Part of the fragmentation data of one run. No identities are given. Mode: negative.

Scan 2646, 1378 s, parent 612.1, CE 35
193.0	7.8
211.0	42.3
237.2	8.8
267.1	100.0
268.1	6.7
329.3	6.2
343.2	13.3
344.1	95.7
347.2	34.5
451.3	6.5
461.3	91.8
476.2	3.5
533.1	5.1
562.9	8.4
575.9	3.7
589.4	7.0
593.6	5.6
602.4	6.5

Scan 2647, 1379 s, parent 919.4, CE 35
517.4	2.7
534.4	18.2
645.4	5.2
649.2	2.4
663.4	18.7
720.5	2.1
764.3	3.5
777.6	3.3
797.5	2.7
803.5	9.3
804.6	6.1
821.5	100.0
877.5	6.5
900.7	2.9
901.4	9.9
902.4	4.8

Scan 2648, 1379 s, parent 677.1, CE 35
372.2	100.0
390.1	28.6
450.1	8.2
452.1	23.4
468.3	21.3
498.1	16.6
504.8	8.8
561.8	6.6
566.1	57.7
579.3	25.9
614.5	6.9
615.4	7.1
634.1	13.6
641.3	11.6
642.5	7.4
646.5	43.1
658.3	86.8
659.3	39.7

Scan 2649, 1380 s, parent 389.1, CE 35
150.9	3.3
190.9	6.6
256.2	2.0
273.2	5.9
274.3	3.1
281.2	3.1
289.0	3.0
299.2	13.1
309.2	2.8
315.4	2.0
329.3	2.4
343.2	100.0
345.3	48.1
353.2	2.5
359.0	4.4
370.4	7.9
371.4	10.5

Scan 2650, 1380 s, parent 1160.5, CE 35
744.6	14.9
788.4	8.7
814.6	8.1
858.3	13.6
997.6	9.2
1011.4	11.0
1059.6	11.1
1068.6	13.0
1072.7	11.8
1086.6	24.9
1098.6	12.6
1099.6	6.6
1112.5	52.0
1116.6	100.0
1125.6	8.4
1130.6	66.8
1142.4	89.3
1143.4	17.7

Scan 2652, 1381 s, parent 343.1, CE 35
100.9	7.2
112.9	20.4
118.9	13.3
125.0	2.4
130.9	6.2
143.0	17.2
149.1	6.4
161.0	15.3
179.0	100.0
181.0	4.0
228.3	12.0
267.1	2.1
282.6	2.2
301.3	2.2
325.3	6.8
326.4	3.8

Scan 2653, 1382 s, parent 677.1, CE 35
372.2	53.1
390.3	37.7
393.5	12.7
450.2	11.3
452.2	29.3
468.3	24.8
480.1	8.2
504.7	9.4
529.3	12.8
545.2	11.4
566.1	81.3
579.2	28.2
640.2	9.7
641.5	41.9
646.5	36.1
647.4	9.8
658.3	100.0
659.4	68.3

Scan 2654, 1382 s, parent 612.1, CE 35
192.9	3.4
211.0	23.9
237.2	14.1
267.2	100.0
268.0	9.4
306.1	2.7
329.0	3.8
338.2	4.7
343.2	10.2
344.1	52.8
347.0	7.2
401.1	3.1
443.4	2.6
461.3	48.5
520.3	4.1
567.6	6.2
592.2	2.8
593.4	5.8

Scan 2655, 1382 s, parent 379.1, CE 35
267.2	19.2
343.2	100.0

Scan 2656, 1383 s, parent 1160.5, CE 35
563.3	10.0
596.3	6.4
653.6	6.7
677.6	6.5
770.4	6.9
788.3	18.7
858.4	12.1
997.5	6.4
1059.5	28.1
1068.6	15.1
1072.5	11.7
1098.5	28.8
1112.6	26.7
1116.6	100.0
1124.4	6.7
1130.6	57.2
1142.4	73.9
1143.6	19.0

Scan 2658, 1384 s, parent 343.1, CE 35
101.0	8.6
112.9	21.0
118.9	10.6
125.0	3.0
130.9	7.5
143.0	16.3
148.8	2.6
161.0	25.9
163.0	7.1
179.0	100.0
181.1	2.8
228.1	10.2
267.2	3.7
283.0	2.7
296.8	2.3
299.0	2.2
325.1	10.8
326.3	5.4

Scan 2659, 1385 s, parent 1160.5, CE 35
519.4	7.7
563.4	8.1
744.4	8.0
788.4	30.3
933.9	7.7
1023.4	18.4
1041.5	19.4
1054.6	26.9
1059.4	14.9
1068.5	16.8
1086.8	11.7
1098.6	78.2
1112.6	90.9
1116.6	100.0
1124.4	12.2
1130.5	80.4
1142.4	91.4
1143.4	17.0

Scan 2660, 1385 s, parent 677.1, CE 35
372.2	70.4
390.2	10.5
450.3	8.1
452.0	22.4
468.2	34.8
470.3	8.2
480.0	9.7
496.0	8.4
498.2	14.5
548.3	7.6
561.5	25.5
566.2	49.7
641.3	17.1
642.2	14.8
646.2	16.5
647.2	12.3
658.4	100.0
659.3	57.9

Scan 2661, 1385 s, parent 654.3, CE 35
206.3	13.4
215.0	18.8
310.2	16.7
376.3	19.0
377.5	16.0
438.5	23.4
439.4	13.0
458.3	31.1
459.4	19.5
567.4	37.6
568.4	45.2
587.4	19.8
592.4	11.4
593.4	59.0
605.9	36.2
607.1	14.3
636.4	72.8
637.4	100.0

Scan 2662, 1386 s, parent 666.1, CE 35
305.0	32.1
323.1	20.0
360.0	35.0
385.1	19.3
397.2	17.5
407.1	13.5
422.4	25.8
531.2	14.8
554.2	18.5
567.6	18.4
568.3	16.9
586.2	81.9
591.8	18.5
617.2	22.1
621.6	17.8
623.3	22.4
647.9	100.0
649.1	13.0

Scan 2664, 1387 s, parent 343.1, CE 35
112.9	5.4
118.6	6.5
142.8	45.5
160.9	2.5
162.9	12.2
179.0	100.0
204.9	3.9
215.1	8.1
228.3	16.5
325.2	12.4
325.9	7.7

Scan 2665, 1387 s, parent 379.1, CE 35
267.2	5.5
343.2	100.0

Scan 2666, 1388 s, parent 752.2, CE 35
458.3	3.9
501.2	3.7
661.4	2.4
670.4	11.0
688.2	6.3
704.4	4.3
716.3	8.3
722.4	3.4
734.2	100.0

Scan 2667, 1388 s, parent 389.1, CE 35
190.9	4.3
343.2	100.0
344.6	2.9
345.4	5.3
358.2	2.1
371.2	4.0

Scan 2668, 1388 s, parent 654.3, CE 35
215.2	6.2
310.2	11.6
376.3	14.0
377.4	6.7
421.3	10.3
440.5	6.2
458.3	17.2
459.3	6.8
567.3	15.3
568.3	18.3
592.6	8.3
593.6	23.7
605.7	22.6
606.9	11.6
611.6	8.1
625.2	5.6
636.1	30.6
637.5	100.0

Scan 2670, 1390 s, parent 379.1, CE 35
267.1	2.7
343.2	100.0

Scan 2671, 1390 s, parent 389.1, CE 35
191.0	3.1
256.3	3.5
299.2	3.5
343.1	100.0
345.2	6.5
353.2	3.7
370.4	3.3
371.1	2.8

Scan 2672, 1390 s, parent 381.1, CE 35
245.1	3.4
335.3	2.4
343.1	100.0
344.2	2.1
345.2	9.1

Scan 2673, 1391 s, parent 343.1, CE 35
112.9	21.3
118.9	27.8
120.1	17.8
130.9	13.2
149.9	14.9
161.0	33.9
162.1	26.1
179.0	100.0
180.0	55.7
181.1	11.0
228.3	28.9
265.9	11.7
298.2	11.1
300.1	18.6
308.1	8.5
325.4	18.4
326.3	31.1
327.3	10.3

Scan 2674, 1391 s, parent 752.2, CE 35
501.3	2.7
569.2	3.2
606.1	3.2
670.4	14.4
688.4	14.1
704.1	4.3
716.3	6.9
722.3	4.3
734.3	100.0

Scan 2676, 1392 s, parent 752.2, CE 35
458.2	2.1
501.2	2.5
670.3	10.9
688.4	7.2
704.4	3.9
716.4	4.3
722.3	3.8
734.3	100.0

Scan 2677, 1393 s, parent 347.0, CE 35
151.0	8.6
193.0	2.4
210.9	100.0
212.1	5.6
217.1	2.2
242.2	2.7
257.1	2.2
301.0	4.5
303.2	2.9
328.1	19.4
329.3	10.2

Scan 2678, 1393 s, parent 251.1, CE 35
164.1	11.3
177.1	6.8
189.1	2.2
221.1	100.0

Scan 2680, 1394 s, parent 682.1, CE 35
272.9	15.5
323.1	43.0
376.2	28.4
385.1	31.0
438.2	96.1
456.0	13.6
472.3	42.9
552.0	13.3
567.2	17.0
570.0	22.1
583.8	73.8
584.4	100.0
602.3	70.6
639.3	20.1
652.4	15.1
664.2	94.0
667.0	23.6
673.9	17.6

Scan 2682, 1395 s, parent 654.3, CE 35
206.1	3.9
215.1	11.1
224.2	4.5
310.2	18.7
376.3	8.4
392.4	8.4
420.3	20.9
438.3	17.4
458.3	43.9
477.2	5.8
489.2	9.3
567.4	47.6
586.4	5.7
592.5	46.6
605.6	6.9
606.4	7.0
624.4	5.9
636.3	100.0

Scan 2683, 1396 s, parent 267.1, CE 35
134.9	100.0
237.1	65.8

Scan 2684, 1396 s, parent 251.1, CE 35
164.0	10.4
177.1	5.7
189.0	2.2
221.2	100.0

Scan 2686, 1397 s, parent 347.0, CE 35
151.0	2.6
177.0	2.2
193.0	6.0
211.0	100.0
214.9	2.5
242.2	2.4
279.2	3.7
301.3	5.4
302.2	3.6
303.3	2.5
328.2	12.8
329.2	7.1

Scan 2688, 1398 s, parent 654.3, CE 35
215.1	7.0
224.2	5.5
310.2	12.9
376.3	16.4
377.2	3.4
392.3	6.7
420.3	14.8
438.3	14.5
458.3	29.5
489.3	9.3
520.5	4.0
567.4	36.0
586.8	7.3
592.5	39.7
605.7	16.9
619.3	3.0
624.3	4.4
636.4	100.0

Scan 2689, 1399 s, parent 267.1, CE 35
135.0	100.0
237.1	39.6

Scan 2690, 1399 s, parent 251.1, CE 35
164.0	11.8
177.2	5.6
189.1	2.7
221.1	100.0

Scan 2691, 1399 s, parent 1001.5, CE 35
354.3	10.3
451.3	5.2
539.5	4.8
654.4	43.0
687.6	8.0
693.4	4.8
736.5	8.3
768.6	8.6
798.5	100.0
852.6	9.7
896.4	7.5
914.7	13.1
939.5	14.0
965.5	8.8
966.4	7.9
971.6	18.5
983.5	70.6
984.6	26.6

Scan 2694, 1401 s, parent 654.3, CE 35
205.9	4.7
215.0	8.1
310.1	12.0
376.4	9.3
392.3	6.0
420.4	10.5
438.4	28.2
445.5	4.6
458.3	35.3
489.3	7.4
567.4	47.2
586.8	4.4
592.5	30.4
605.6	7.6
606.5	5.2
624.4	4.8
636.5	100.0
637.5	3.9

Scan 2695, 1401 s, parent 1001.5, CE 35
328.1	5.4
354.3	20.0
451.2	7.4
557.7	6.3
654.4	42.3
687.4	8.2
693.3	4.7
736.6	6.2
781.0	4.5
798.6	100.0
852.6	12.8
896.5	12.7
914.5	26.2
939.6	15.6
965.5	9.9
971.6	17.6
983.6	65.6
984.5	43.9

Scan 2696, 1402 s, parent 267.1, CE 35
135.0	100.0
237.1	20.6

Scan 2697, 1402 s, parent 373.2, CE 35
338.3	11.6
355.3	100.0

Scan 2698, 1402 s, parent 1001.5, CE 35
354.3	9.0
451.3	6.5
654.5	13.0
655.4	23.7
671.2	10.3
688.6	13.3
768.6	10.1
782.6	5.5
798.6	32.4
799.5	100.0
853.7	6.3
897.4	17.2
915.5	12.7
940.7	9.0
966.4	7.5
972.5	26.4
984.4	81.4
985.5	34.0

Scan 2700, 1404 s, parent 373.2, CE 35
337.4	3.2
338.3	13.8
355.2	100.0

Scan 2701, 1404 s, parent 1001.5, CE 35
328.1	11.2
354.2	23.3
468.4	7.6
557.4	9.3
636.3	4.8
654.4	46.6
687.4	10.0
736.5	7.7
781.5	5.5
798.6	100.0
852.7	9.3
896.6	17.1
914.4	33.0
939.6	30.3
965.6	8.3
971.6	37.0
983.5	79.8
984.6	52.5

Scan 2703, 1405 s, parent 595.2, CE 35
221.1	17.8
247.2	3.5
251.1	100.0
347.2	2.6
461.1	14.3
505.3	35.0
549.3	8.1
559.3	2.7
560.2	7.4
573.3	2.8
573.9	2.6
576.8	7.5
579.7	5.0

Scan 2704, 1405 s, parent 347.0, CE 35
128.0	2.9
165.0	2.4
211.0	100.0
249.0	3.9
279.3	5.8
301.1	4.5
302.1	4.3
303.2	2.3
328.1	23.8
329.2	10.5

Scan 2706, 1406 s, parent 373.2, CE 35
337.3	2.6
338.2	14.1
355.2	100.0

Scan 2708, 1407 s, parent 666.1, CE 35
262.2	6.3
273.2	8.6
287.1	6.8
305.1	40.4
323.1	26.5
342.2	6.8
360.1	39.5
385.2	45.4
422.1	60.1
440.3	8.9
456.1	30.1
531.2	30.5
554.2	39.7
568.3	42.0
586.3	51.8
623.1	19.7
648.2	100.0
649.0	12.8

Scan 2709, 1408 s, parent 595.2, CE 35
211.1	2.5
221.2	10.6
251.1	100.0
267.2	4.2
328.2	7.1
343.1	5.4
347.2	9.7
399.4	2.5
460.1	2.6
461.2	7.2
504.2	3.1
505.3	31.5
548.8	9.2
558.9	3.6
565.4	2.8
576.2	4.5
578.4	3.6
585.9	7.8

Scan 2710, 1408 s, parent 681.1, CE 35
273.0	9.7
322.2	13.3
358.1	31.0
376.0	36.4
383.5	7.4
384.2	18.3
438.2	59.1
456.2	17.6
472.2	14.2
540.2	6.6
552.1	11.5
570.1	82.2
583.3	100.0
588.9	6.7
601.1	38.1
638.2	11.5
663.3	67.7
671.9	21.6

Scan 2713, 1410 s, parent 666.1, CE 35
268.4	20.1
272.8	6.5
305.0	39.3
323.0	33.4
360.1	19.7
367.1	10.2
379.2	6.8
385.1	29.6
422.2	63.0
440.1	14.0
456.3	28.2
553.9	7.2
567.4	15.3
568.2	13.9
586.2	70.5
605.3	9.6
623.3	6.2
648.3	100.0

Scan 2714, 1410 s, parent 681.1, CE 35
272.9	18.8
322.2	32.3
358.1	32.9
376.2	48.9
384.1	25.3
438.1	71.8
456.2	21.2
472.3	21.5
491.3	4.9
534.2	7.2
552.2	19.1
570.1	90.6
583.3	100.0
601.3	67.6
638.2	37.8
644.7	7.0
663.2	77.4
664.0	11.1

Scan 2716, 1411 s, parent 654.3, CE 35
311.2	13.3
438.5	12.8
439.4	16.9
459.3	10.7
490.4	10.3
524.2	12.6
565.1	11.3
567.5	21.7
568.3	20.5
592.5	15.5
593.5	20.0
605.7	13.0
606.5	35.9
625.6	21.2
636.4	23.2
637.4	100.0
638.5	11.0
646.2	13.6

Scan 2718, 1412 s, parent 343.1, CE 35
99.0	2.4
101.0	5.5
113.0	15.4
118.9	12.5
125.0	3.5
130.9	2.6
143.0	20.0
148.9	5.2
161.0	11.5
163.0	2.3
178.9	100.0
271.1	2.5
297.1	5.6
299.1	2.7
313.0	2.4
325.2	4.4

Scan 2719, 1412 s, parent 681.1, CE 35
273.0	6.9
304.4	5.2
322.1	13.6
358.3	20.1
376.1	34.4
384.0	18.3
438.1	58.7
456.2	8.1
472.2	17.0
540.4	9.2
552.1	24.1
570.3	39.2
583.2	100.0
584.1	6.1
601.3	32.9
620.3	5.6
638.1	14.7
663.1	78.4

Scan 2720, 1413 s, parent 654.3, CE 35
215.1	11.5
310.4	13.7
377.5	13.1
420.9	26.6
438.4	27.0
439.3	21.1
458.2	30.1
459.3	26.2
567.4	30.6
568.4	37.5
587.3	21.1
593.5	12.6
605.6	31.1
625.3	16.2
636.4	51.8
637.3	100.0
645.8	17.8
646.6	13.5

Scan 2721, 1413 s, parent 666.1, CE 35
273.1	21.7
305.1	32.0
323.1	35.2
360.2	16.0
385.1	37.9
420.3	16.1
422.2	51.9
423.2	21.2
504.3	14.9
531.1	25.2
554.2	27.6
555.3	35.6
568.4	25.2
569.3	100.0
586.2	23.9
587.3	67.3
648.1	71.0
649.1	54.2

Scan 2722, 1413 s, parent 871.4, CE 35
455.4	6.9
460.2	3.6
535.3	50.0
553.4	14.8
578.5	4.3
621.3	5.3
672.7	3.5
724.5	4.6
766.9	4.3
796.4	14.1
809.4	15.7
823.3	4.8
827.4	16.9
829.6	13.7
835.4	4.7
841.4	18.6
853.4	100.0
854.4	11.6

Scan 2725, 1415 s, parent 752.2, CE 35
652.3	2.4
670.3	10.6
688.4	7.4
704.3	2.7
716.4	9.5
722.4	6.7
734.3	100.0

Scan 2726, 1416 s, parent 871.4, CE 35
438.3	5.3
455.3	16.2
461.4	4.6
493.3	4.0
518.2	4.2
535.4	60.3
553.1	6.6
629.4	3.3
754.4	4.8
796.4	12.3
808.5	3.2
809.6	4.8
823.5	9.2
827.6	22.0
841.3	14.0
849.2	5.0
853.4	100.0
854.4	7.4

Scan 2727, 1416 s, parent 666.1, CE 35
323.2	31.1
360.1	26.4
385.1	35.4
402.9	12.5
422.1	26.0
423.1	15.5
440.1	11.0
456.2	24.4
531.0	11.9
554.2	30.0
555.3	17.5
569.2	100.0
586.3	54.7
587.2	31.1
623.1	16.8
648.2	56.3
649.2	39.8
650.2	13.7

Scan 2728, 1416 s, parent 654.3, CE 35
216.0	12.9
438.5	13.9
458.3	23.7
459.4	11.4
532.0	13.6
567.3	23.1
568.3	23.7
587.2	11.8
592.4	10.9
593.5	35.2
605.7	45.3
617.8	11.9
619.3	13.5
625.5	30.2
633.9	17.8
636.4	28.5
637.4	100.0
638.3	12.1

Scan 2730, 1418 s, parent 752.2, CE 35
458.2	4.2
670.2	13.5
688.4	5.6
704.4	3.2
715.3	2.6
716.4	10.7
722.2	3.4
734.3	100.0

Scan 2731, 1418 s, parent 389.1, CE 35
128.0	5.3
173.0	7.7
191.0	16.9
224.8	3.8
258.1	3.2
259.2	8.0
260.1	9.1
277.4	3.7
299.1	9.8
311.3	3.0
315.4	5.0
329.2	4.6
343.2	100.0
344.1	5.4
345.1	22.0
347.0	5.1
370.4	17.9
371.2	27.9

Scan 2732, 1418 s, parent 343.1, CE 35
100.8	11.1
113.0	20.7
114.1	12.0
118.9	25.1
144.0	10.3
149.9	14.3
164.0	16.4
179.0	100.0
180.0	85.2
215.2	13.8
226.2	7.4
228.4	8.1
254.2	16.6
296.3	7.7
300.3	8.3
325.3	19.9
326.1	10.1
327.0	9.5

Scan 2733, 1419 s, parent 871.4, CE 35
310.1	3.8
338.4	4.2
438.1	4.4
460.1	10.5
469.3	3.6
535.4	68.3
553.2	7.7
754.5	16.5
796.3	14.7
827.4	23.5
828.0	5.5
829.4	5.1
835.3	7.9
841.5	10.4
844.3	8.3
846.1	5.7
853.5	100.0
854.4	6.5

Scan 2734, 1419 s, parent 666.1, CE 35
273.1	10.0
305.2	12.8
322.7	20.3
323.4	10.8
360.3	8.9
385.1	18.4
422.2	56.2
423.2	10.8
536.4	10.7
554.2	30.3
555.3	11.3
569.1	100.0
570.2	11.9
586.3	31.7
587.4	9.6
623.3	9.9
648.2	62.4
649.2	52.6

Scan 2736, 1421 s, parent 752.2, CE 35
458.3	2.4
652.3	3.1
670.3	7.9
688.3	10.6
704.6	2.3
716.3	5.9
722.3	2.3
734.2	100.0

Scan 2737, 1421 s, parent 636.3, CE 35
257.0	8.6
426.3	7.2
462.1	8.8
480.3	51.0
505.1	7.7
511.4	86.3
526.4	100.0
538.4	15.1
555.4	40.4
556.4	7.7
570.4	77.3
572.4	12.6
574.1	20.8
592.5	34.6
594.4	17.9
600.3	16.3
618.3	11.6
619.3	43.5

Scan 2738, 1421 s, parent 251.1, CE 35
145.0	4.3
163.1	4.0
164.1	15.4
177.1	8.1
180.0	4.5
189.0	4.5
205.0	11.8
207.1	8.6
221.0	100.0

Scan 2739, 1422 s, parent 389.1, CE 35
129.0	2.2
191.0	9.6
259.2	2.9
299.1	5.5
343.1	100.0
345.1	3.8
370.3	14.6
371.2	5.2

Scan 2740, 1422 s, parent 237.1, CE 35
72.9	8.8
73.9	2.9
115.1	4.2
119.0	11.2
129.6	2.2
131.0	11.1
163.0	11.0
180.1	100.0
193.1	46.4
217.0	3.0
219.1	5.4
221.0	4.1

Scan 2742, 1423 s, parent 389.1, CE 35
128.1	5.6
191.0	8.3
241.2	3.5
299.1	4.2
343.1	100.0
344.4	2.4
345.3	2.8
358.1	3.5
370.3	14.9
371.2	9.0

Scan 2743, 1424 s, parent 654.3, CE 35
206.2	6.2
215.0	7.8
310.3	14.6
376.3	20.9
420.2	10.7
438.3	15.8
458.4	26.0
489.3	13.7
531.1	4.9
567.4	27.0
577.9	4.9
586.3	5.9
592.5	34.0
605.7	18.8
618.3	5.8
624.3	5.4
633.5	7.3
636.4	100.0

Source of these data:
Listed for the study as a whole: food metagenome, blank sample
Mass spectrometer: LTQ-FT (Thermo Fisher Scientific)
This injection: organism: food metagenome; food: Pork hum
Study: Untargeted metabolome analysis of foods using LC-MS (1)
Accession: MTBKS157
